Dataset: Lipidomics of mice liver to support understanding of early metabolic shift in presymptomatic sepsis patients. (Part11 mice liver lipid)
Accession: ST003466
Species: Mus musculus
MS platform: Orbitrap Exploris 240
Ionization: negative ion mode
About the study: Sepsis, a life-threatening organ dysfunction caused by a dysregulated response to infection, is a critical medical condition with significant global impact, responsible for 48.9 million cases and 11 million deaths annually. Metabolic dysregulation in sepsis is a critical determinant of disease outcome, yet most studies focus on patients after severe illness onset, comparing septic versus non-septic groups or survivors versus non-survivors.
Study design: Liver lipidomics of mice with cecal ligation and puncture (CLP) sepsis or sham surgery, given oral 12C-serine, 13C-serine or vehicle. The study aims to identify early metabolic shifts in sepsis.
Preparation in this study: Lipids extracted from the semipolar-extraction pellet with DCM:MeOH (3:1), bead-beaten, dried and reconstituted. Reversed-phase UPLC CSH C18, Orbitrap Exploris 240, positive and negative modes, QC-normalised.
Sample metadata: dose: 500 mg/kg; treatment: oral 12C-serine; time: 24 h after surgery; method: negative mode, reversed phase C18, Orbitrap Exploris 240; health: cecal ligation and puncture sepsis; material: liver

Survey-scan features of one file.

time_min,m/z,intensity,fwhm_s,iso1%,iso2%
11.29,776.559,9.7e4,15,58,24
11.45,700.804,5.3e4,105,-,-
11.53,800.341,9.6e4,11,45,92
11.53,200.859,6.8e4,2,-,-
11.56,848.541,6.8e4,14,-,-
11.60,352.854,5.0e4,4,-,-
11.61,700.528,6.6e4,14,44,-
11.63,200.859,8.4e4,5,-,-
11.64,912.594,5.5e4,13,51,-
11.65,804.354,4.9e4,9,50,-
11.69,802.356,4.9e4,5,43,-
11.69,860.542,4.9e4,9,51,-
11.74,904.529,6.1e4,11,46,-
11.75,836.541,1.8e5,11,50,14
11.75,898.513,1.0e5,11,45,-
11.75,966.499,6.7e4,11,59,-
11.75,730.539,6.3e4,15,44,-
11.76,826.356,7.3e4,14,-,-
11.76,828.354,6.8e4,14,59,-
11.82,310.870,7.1e4,125,-,-
11.84,204.957,5.4e4,171,-,-
11.85,882.622,1.0e5,14,56,-
11.87,818.531,8.8e4,11,48,-
11.90,880.502,4.9e4,13,-,-
11.91,752.550,8.1e4,14,-,-
11.91,856.606,5.9e4,15,-,-
11.95,434.872,1.2e5,157,-,-
11.95,871.615,8.4e4,14,-,-
11.96,959.601,8.1e4,11,55,-
11.97,897.631,1.5e5,13,50,15
11.98,804.631,2.7e5,13,30,7
11.99,776.559,1.0e5,13,-,-
11.99,303.939,9.0e4,56,-,-
11.99,221.889,7.0e4,9,-,-
11.99,906.622,6.2e4,14,-,-
12.00,756.555,1.0e5,15,50,-
12.04,777.563,5.3e4,11,-,-
12.05,848.543,6.4e4,14,57,-
12.05,686.573,6.3e4,11,52,-
12.09,807.595,9.4e4,13,30,-
